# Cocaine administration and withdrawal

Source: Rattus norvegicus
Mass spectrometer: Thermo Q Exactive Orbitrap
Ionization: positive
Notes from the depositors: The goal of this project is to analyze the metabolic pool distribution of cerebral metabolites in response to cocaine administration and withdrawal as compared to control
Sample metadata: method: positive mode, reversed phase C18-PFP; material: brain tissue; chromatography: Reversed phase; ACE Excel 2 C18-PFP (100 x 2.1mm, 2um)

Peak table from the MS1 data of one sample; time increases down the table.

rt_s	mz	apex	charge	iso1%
204	292.3	5.9e4	-	-
204	206.9	4.0e4	-	-
204	953.6	3.4e4	-	-
204	278.1	2.9e4	-	-
204	546.6	2.6e4	1	36
204	748.0	2.6e4	-	-
205	831.2	4.7e4	1	37
205	847.2	3.0e4	-	-
205	244.2	5.1e4	1	29
205	918.4	4.4e4	1	45
205	676.1	4.0e4	1	57
206	918.8	6.2e4	-	-
206	372.3	6.2e4	-	-
206	923.2	3.5e4	1	55
206	901.2	3.2e4	-	-
206	261.1	2.9e4	-	-
206	355.1	2.9e4	-	-
206	469.1	3.7e4	-	-
206	697.2	1.1e5	1	24
206	377.2	4.9e4	-	-
206	725.3	4.0e4	-	-
206	269.0	2.9e4	-	-
207	917.9	4.2e4	-	-
207	882.6	4.0e4	-	-
207	638.5	3.7e4	-	-
207	206.1	3.4e4	-	-
207	860.6	3.4e4	-	-
207	720.2	3.4e4	-	-
207	976.7	2.8e4	1	56
207	729.4	2.8e4	-	-
207	870.0	2.7e4	-	-
208	327.1	3.1e4	-	-
208	258.1	2.8e4	-	-
208	753.4	2.7e4	-	-
208	318.3	5.3e4	-	-
208	208.2	4.1e4	-	-
208	732.4	4.1e4	-	-
208	726.8	3.9e4	-	-
208	985.9	3.5e4	-	-
208	131.2	3.1e4	-	-
208	396.3	3.2e4	-	-
208	329.9	2.8e4	-	-
209	883.6	1.1e5	-	-
209	849.5	5.9e4	-	-
209	785.5	5.5e4	-	-
209	821.7	4.6e4	-	-
209	893.7	3.1e4	1	66
209	744.9	2.8e4	-	-
209	763.2	2.7e4	-	-
209	784.9	9.9e4	-	-
209	352.2	8.6e4	1	32
209	918.5	7.9e4	-	-
209	765.8	7.6e4	-	-
209	658.3	7.2e4	-	-
209	920.3	5.0e4	-	-
209	862.1	4.8e4	-	-
209	313.1	4.4e4	-	-
209	806.3	4.0e4	-	-
209	735.5	3.9e4	-	-
209	802.6	3.9e4	1	53
209	931.7	3.6e4	-	-
209	426.2	3.5e4	-	-
209	424.2	3.3e4	-	-
209	815.9	3.1e4	-	-
209	797.1	3.0e4	-	-
209	417.2	2.9e4	-	-
209	792.8	2.8e4	-	-
209	827.4	2.7e4	-	-
209	730.4	2.7e4	-	-
209	801.8	2.7e4	-	-
209	912.0	2.7e4	-	-
210	604.9	1.0e5	-	-
210	603.8	8.3e4	-	-
210	745.6	8.2e4	1	22
210	683.4	6.6e4	-	-
210	684.0	5.4e4	1	52
210	746.2	5.1e4	-	-
210	768.4	4.4e4	-	-
210	315.9	4.3e4	-	-
210	682.4	4.2e4	-	-
210	775.6	3.9e4	-	-
210	913.2	3.9e4	-	-
210	755.7	3.8e4	-	-
210	240.0	3.4e4	-	-
210	741.5	3.4e4	-	-
210	314.1	3.2e4	-	-
210	270.1	3.1e4	-	-
210	83.0	3.0e4	-	-
210	697.8	3.0e4	-	-
210	735.0	2.9e4	-	-
210	241.0	2.8e4	-	-
210	930.2	2.7e4	-	-
210	380.8	2.7e4	-	-
210	448.8	1.2e5	1	44
210	202.1	1.1e5	-	-
210	136.2	9.9e4	-	-
210	606.8	9.4e4	1	52
210	179.3	9.1e4	-	-
210	314.9	9.1e4	-	-
210	602.9	8.4e4	-	-
210	331.0	8.3e4	-	-
210	255.2	7.6e4	-	-
210	134.3	7.0e4	-	-
210	423.2	5.9e4	-	-
210	332.0	4.5e4	-	-
210	133.2	4.5e4	-	-
210	579.0	4.4e4	-	-
210	616.8	4.2e4	-	-
210	580.0	4.1e4	-	-
210	434.7	3.6e4	-	-
210	468.5	3.1e4	-	-
210	835.3	3.1e4	-	-
210	394.3	3.1e4	-	-
210	673.7	2.9e4	-	-
210	822.6	2.9e4	-	-
210	845.4	2.8e4	-	-
210	908.3	2.7e4	-	-
210	415.2	2.7e4	-	-
210	612.0	2.7e4	-	-
211	445.1	6.4e4	-	-
211	250.1	6.2e4	-	-
211	602.1	5.2e4	-	-
211	609.2	4.2e4	-	-
211	425.2	4.2e4	-	-
211	375.3	4.2e4	-	-
211	298.0	4.1e4	-	-
211	736.5	4.1e4	-	-
211	878.3	3.8e4	-	-
211	436.9	3.6e4	-	-
211	690.7	3.4e4	-	-
211	615.4	3.0e4	-	-
211	427.2	3.0e4	-	-
211	825.4	2.9e4	-	-
211	358.4	2.9e4	-	-
211	750.8	2.9e4	-	-
211	975.5	2.7e4	-	-
211	445.9	1.0e5	-	-
211	448.0	5.3e4	-	-
211	329.6	5.2e4	-	-
211	610.3	3.6e4	-	-
211	921.1	3.5e4	-	-
211	312.0	3.3e4	-	-
211	710.6	6.7e4	1	36
211	718.8	4.9e4	-	-
211	213.1	4.0e4	-	-
211	902.7	3.6e4	-	-
211	289.1	3.6e4	-	-
211	219.1	3.4e4	-	-
212	214.0	1.2e5	-	-
212	117.2	4.3e4	-	-
212	188.1	4.0e4	-	-
212	140.2	3.2e4	-	-
212	215.1	3.2e4	-	-
212	260.1	6.6e4	-	-
212	776.5	3.4e4	-	-
212	340.4	3.1e4	-	-
213	696.3	9.2e4	1	41
213	366.2	7.5e4	1	29
213	348.6	6.4e4	-	-
213	824.1	4.4e4	-	-
213	340.2	3.8e4	-	-
213	691.6	3.1e4	-	-
213	349.4	2.9e4	-	-
213	679.6	2.7e4	-	-
213	390.3	8.0e4	1	39
213	904.1	3.1e4	1	41
213	818.7	2.9e4	1	73
213	916.2	3.8e4	-	-
213	687.4	3.4e4	-	-
214	218.0	5.7e4	-	-
214	416.4	5.4e4	-	-
214	399.3	4.2e4	-	-
214	80.3	2.6e4	-	-
214	287.1	3.7e4	-	-
214	226.2	3.0e4	-	-
214	872.8	2.6e4	-	-
215	208.1	4.9e4	-	-
215	835.5	3.7e4	-	-
215	807.5	3.2e4	-	-
215	343.2	9.4e4	-	-
215	807.1	8.7e4	-	-
215	344.2	3.8e4	-	-
216	306.2	7.7e4	1	29
216	737.6	4.4e4	-	-
216	346.2	4.2e4	-	-
216	839.4	4.0e4	1	56
216	342.3	3.0e4	-	-
216	816.7	2.9e4	-	-
216	347.3	2.8e4	-	-
216	926.9	2.7e4	-	-
216	204.2	1.1e5	-	-
216	884.7	9.0e4	-	-
216	833.5	4.7e4	1	49
216	369.4	3.5e4	-	-
216	889.3	3.4e4	-	-
216	876.4	3.0e4	-	-
216	221.1	2.6e4	-	-
217	370.9	9.2e4	1	29
217	95.3	9.1e4	-	-
217	740.4	9.1e4	1	28
217	920.9	6.8e4	1	22
217	831.9	6.4e4	1	66
217	693.6	5.7e4	1	34
217	689.1	4.6e4	1	24
217	717.5	3.4e4	1	45
217	973.6	3.3e4	-	-
217	870.4	3.3e4	1	49
217	872.3	2.7e4	-	-
217	813.2	1.2e5	-	-
217	852.8	6.8e4	1	62
217	381.7	4.3e4	-	-
217	362.4	4.1e4	1	22
217	949.0	3.2e4	-	-
217	318.2	3.0e4	-	-
217	877.6	2.8e4	1	88
217	745.7	6.3e4	1	49
217	438.3	4.2e4	1	32
217	304.2	3.9e4	1	27
217	843.8	3.3e4	-	-
217	718.0	2.7e4	-	-
218	892.1	5.1e4	-	-
218	377.1	5.0e4	-	-
218	421.3	3.3e4	-	-
218	162.0	6.4e4	-	-
219	849.8	4.0e4	1	31
219	518.3	3.7e4	-	-
219	682.2	2.9e4	-	-
219	721.8	2.7e4	-	-
219	273.2	5.2e4	1	30
219	911.0	3.9e4	-	-
219	914.0	3.7e4	-	-
219	818.0	3.0e4	-	-
219	905.7	2.8e4	-	-
219	268.1	2.7e4	-	-
220	352.3	8.9e4	1	21
220	730.6	3.9e4	-	-
220	235.1	3.9e4	-	-
220	829.6	3.0e4	1	39
220	927.1	2.8e4	-	-
220	897.0	2.7e4	-	-
220	394.2	3.6e4	-	-
220	669.2	3.4e4	1	35
220	849.4	2.6e4	-	-
220	392.8	1.2e5	-	-
220	784.4	6.3e4	1	30
220	384.3	5.0e4	-	-
220	206.9	4.1e4	-	-
220	175.0	3.8e4	-	-
221	669.5	7.9e4	1	15
221	460.5	6.0e4	1	46
221	403.7	4.9e4	-	-
221	540.3	3.8e4	-	-
221	294.2	3.7e4	-	-
221	141.2	3.6e4	-	-
221	158.2	2.8e4	-	-
221	233.1	2.7e4	-	-
221	836.5	1.0e5	1	14
221	877.3	5.3e4	-	-
221	287.1	3.3e4	-	-
222	901.6	1.2e5	1	29
222	836.9	1.1e5	1	12
222	711.9	3.2e4	-	-
222	913.4	3.6e4	-	-
222	787.0	5.1e4	-	-
222	787.8	4.2e4	1	23
222	330.2	4.0e4	-	-
222	914.4	3.4e4	-	-
223	806.1	6.5e4	-	-
223	717.6	3.2e4	-	-
223	904.7	3.1e4	-	-
223	934.0	2.9e4	-	-
223	916.0	2.9e4	-	-
223	100.2	2.7e4	-	-
223	941.4	7.2e4	1	48
223	933.4	5.6e4	1	72
223	703.5	3.3e4	-	-
223	805.6	2.8e4	-	-
223	945.2	2.7e4	-	-
223	563.0	2.6e4	-	-
224	416.0	1.1e5	1	37
224	395.4	1.1e5	-	-
224	166.3	1.1e5	-	-
224	321.1	8.8e4	-	-
224	394.5	8.4e4	-	-
224	477.0	8.1e4	-	-
224	478.3	7.2e4	-	-
224	942.0	6.6e4	1	38
224	406.2	6.5e4	-	-
224	426.1	5.2e4	-	-
224	392.4	4.4e4	-	-
224	373.2	4.4e4	-	-
224	833.6	4.4e4	-	-
224	190.1	4.2e4	-	-
224	311.9	4.2e4	-	-
224	556.8	4.1e4	-	-
224	863.7	4.0e4	-	-
224	459.4	3.9e4	-	-
224	290.1	3.8e4	-	-
224	322.1	3.7e4	-	-
224	934.9	3.6e4	-	-
224	482.3	3.6e4	-	-
224	403.1	3.5e4	-	-
224	408.1	3.5e4	-	-
224	865.4	3.2e4	1	54
224	398.4	3.2e4	-	-
224	998.1	3.1e4	-	-
224	364.3	2.9e4	-	-
224	411.2	2.9e4	-	-
224	565.0	2.9e4	-	-
224	531.9	2.8e4	-	-
224	433.2	2.7e4	-	-
224	414.9	1.2e5	-	-
224	400.2	8.1e4	-	-
224	359.2	7.9e4	-	-
224	828.6	6.4e4	-	-
224	407.1	5.9e4	-	-
224	409.1	5.6e4	-	-
224	399.2	5.5e4	-	-
224	363.2	5.2e4	-	-
224	555.7	4.6e4	-	-
224	429.2	4.2e4	-	-
224	467.1	4.1e4	-	-
224	933.0	3.8e4	-	-
224	864.2	3.6e4	-	-
224	385.2	3.1e4	-	-
224	841.8	3.1e4	-	-
224	387.3	3.1e4	-	-
224	326.9	3.1e4	-	-
224	318.1	3.0e4	-	-
224	413.9	2.9e4	-	-
224	725.5	2.8e4	-	-
224	410.1	2.8e4	-	-
224	443.9	2.6e4	-	-
225	562.3	4.0e4	-	-
225	121.2	3.8e4	-	-
225	832.4	3.7e4	-	-
225	393.3	2.6e4	-	-
225	378.0	1.2e5	-	-
225	361.2	7.7e4	-	-
225	276.2	7.5e4	-	-
225	960.4	6.7e4	-	-
225	376.1	6.3e4	-	-
225	345.2	6.0e4	-	-
225	852.5	5.9e4	1	55
225	360.2	5.9e4	-	-
225	379.0	5.7e4	-	-
225	346.2	4.2e4	-	-
225	362.3	3.6e4	-	-
225	859.1	2.9e4	-	-
225	775.9	2.8e4	-	-
225	962.5	2.6e4	1	85
225	383.2	2.6e4	-	-
225	676.0	9.1e4	-	-
225	377.0	8.3e4	-	-
225	874.2	5.7e4	-	-
225	775.3	5.0e4	1	33
225	954.6	3.9e4	-	-
225	960.0	3.5e4	-	-
225	881.0	3.4e4	-	-
225	660.9	3.1e4	-	-
225	918.9	2.6e4	-	-
226	375.2	3.7e4	-	-
226	185.2	1.2e5	-	-
226	250.1	4.1e4	-	-
226	233.2	3.9e4	-	-
226	887.6	3.1e4	1	64
226	889.9	2.9e4	-	-
227	584.5	7.0e4	-	-
227	504.4	5.9e4	-	-
227	366.3	3.2e4	-	-
227	392.0	2.8e4	-	-
227	445.9	1.2e5	1	9
227	436.9	1.0e5	-	-
227	448.0	5.5e4	-	-
227	428.4	4.7e4	-	-
227	314.1	3.3e4	-	-
228	313.1	7.6e4	-	-
228	879.4	6.7e4	-	-
228	924.7	2.8e4	-	-
228	872.5	2.8e4	-	-
228	935.3	7.2e4	1	38
228	997.6	3.7e4	-	-
228	436.1	3.1e4	-	-
229	999.1	3.4e4	-	-
229	902.3	8.6e4	1	50
229	891.0	6.9e4	-	-
229	490.2	5.0e4	-	-
229	871.5	3.4e4	-	-
229	607.1	3.0e4	-	-
229	875.5	2.8e4	-	-
229	874.4	2.7e4	-	-
229	283.9	2.6e4	-	-
229	897.1	7.2e4	1	32
229	230.1	6.0e4	-	-
229	606.4	4.7e4	-	-
229	526.4	4.7e4	-	-
229	989.6	4.5e4	1	41
229	896.0	4.4e4	-	-
229	272.0	4.2e4	-	-
229	340.3	4.1e4	-	-
